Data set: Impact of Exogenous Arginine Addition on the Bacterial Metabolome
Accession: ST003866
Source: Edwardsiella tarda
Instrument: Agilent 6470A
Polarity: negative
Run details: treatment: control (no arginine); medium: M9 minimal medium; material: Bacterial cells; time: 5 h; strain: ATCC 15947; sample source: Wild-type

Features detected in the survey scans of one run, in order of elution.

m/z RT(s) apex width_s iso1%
450.2333 511 1.0e7 3 -
450.0903 511 8.4e6 5 -
112.5682 511 7.9e6 3 -
523.2279 513 6.8e6 5 23
309.1735 513 6.2e6 6 15
112.9844 515 4.4e7 8 3
248.9599 515 1.2e7 7 5
174.9550 515 9.9e6 7 3
316.9472 515 9.2e6 7 6
582.3043 515 5.9e6 5 29
180.9720 516 7.3e6 7 -
381.2047 517 4.1e7 5 18
452.2411 517 6.1e6 5 23
311.1680 518 7.9e6 9 19
586.2372 519 9.8e6 5 28
518.2491 519 7.1e7 9 23
132.9220 519 1.4e7 38 -
901.5343 521 1.9e8 4 49
550.1868 521 3.9e7 4 33
1352.8034 521 1.3e7 4 63
923.5150 521 1.2e7 6 49
112.8163 521 8.7e6 5 -
100.1709 521 6.3e6 3 -
450.2626 522 3.8e9 5 21
112.5655 522 4.1e7 5 -
112.5680 522 1.7e7 5 -
451.3021 522 6.8e6 5 -
253.2169 522 9.4e7 6 16
438.2619 522 2.2e7 5 25
466.2560 522 1.5e7 4 -
453.1314 522 1.5e7 4 -
447.4204 522 1.5e7 4 -
508.2667 522 5.3e6 6 29
100.9322 523 1.6e7 21 -
450.4484 523 1.2e7 5 18
455.2414 524 3.9e8 5 25
906.5122 524 6.3e6 3 42
932.5277 524 7.1e6 4 47
481.2568 525 9.9e8 5 27
120.3142 525 1.2e7 5 -
523.2282 525 6.2e6 4 24
353.1999 525 5.2e6 5 20
481.0548 525 5.1e6 4 26
120.3169 525 5.1e6 4 -
549.2436 526 2.0e7 4 27
112.9842 526 3.2e7 4 -
846.4908 526 1.0e7 5 47
452.2407 527 9.6e6 4 27
381.2042 528 4.0e7 6 18
599.1817 528 7.0e6 10 -
395.2201 528 3.4e9 8 18
791.4486 528 5.4e7 5 41
531.1945 528 1.6e7 9 24
813.4306 528 1.5e7 6 39
396.2532 528 6.0e6 8 -
495.1437 528 6.0e6 5 35
227.2010 529 3.6e8 8 17
463.2076 529 1.5e8 9 21
185.0208 529 8.8e6 8 -
395.1902 530 2.5e7 7 -
626.3313 532 1.5e8 5 31
395.3579 532 1.5e7 5 -
803.4480 532 5.5e6 5 39
407.2190 532 6.7e7 6 22
395.1550 532 5.2e6 7 -
438.2621 534 8.9e7 4 22
596.3200 534 1.5e7 5 33
112.9843 535 4.4e7 11 2
248.9597 535 9.3e6 14 -
174.9548 535 7.5e6 13 -
536.2977 537 8.9e6 4 27
549.2432 537 1.0e7 3 27
614.3301 537 1.0e7 6 28
116.0694 538 2.0e7 2 -
532.2646 538 4.6e7 4 29
492.2712 538 1.0e7 5 24
481.2568 539 9.7e8 5 29
395.2504 539 1.9e7 8 -
100.9322 539 1.5e7 15 -
120.3141 539 1.1e7 5 -
600.2525 539 6.6e6 4 19
946.5431 539 1.0e7 4 53
529.3017 540 5.3e6 4 39
791.4486 540 2.5e7 6 40
495.1442 540 1.6e7 6 26
951.5461 540 6.1e6 7 50
929.5653 541 2.1e8 5 52
860.5069 541 1.1e8 5 45
116.0720 541 2.2e7 6 -
395.1894 541 1.2e7 4 -
103.2855 541 6.2e6 4 -
464.2779 541 5.2e9 6 22
267.2329 541 3.1e8 6 21
116.0694 541 6.0e7 6 -
564.2024 541 3.8e7 6 37
116.3202 541 1.3e7 6 -
1394.8498 541 1.0e7 5 92
538.3148 541 7.8e6 5 27
395.3573 541 7.4e6 3 -
214.0476 542 6.4e6 6 -
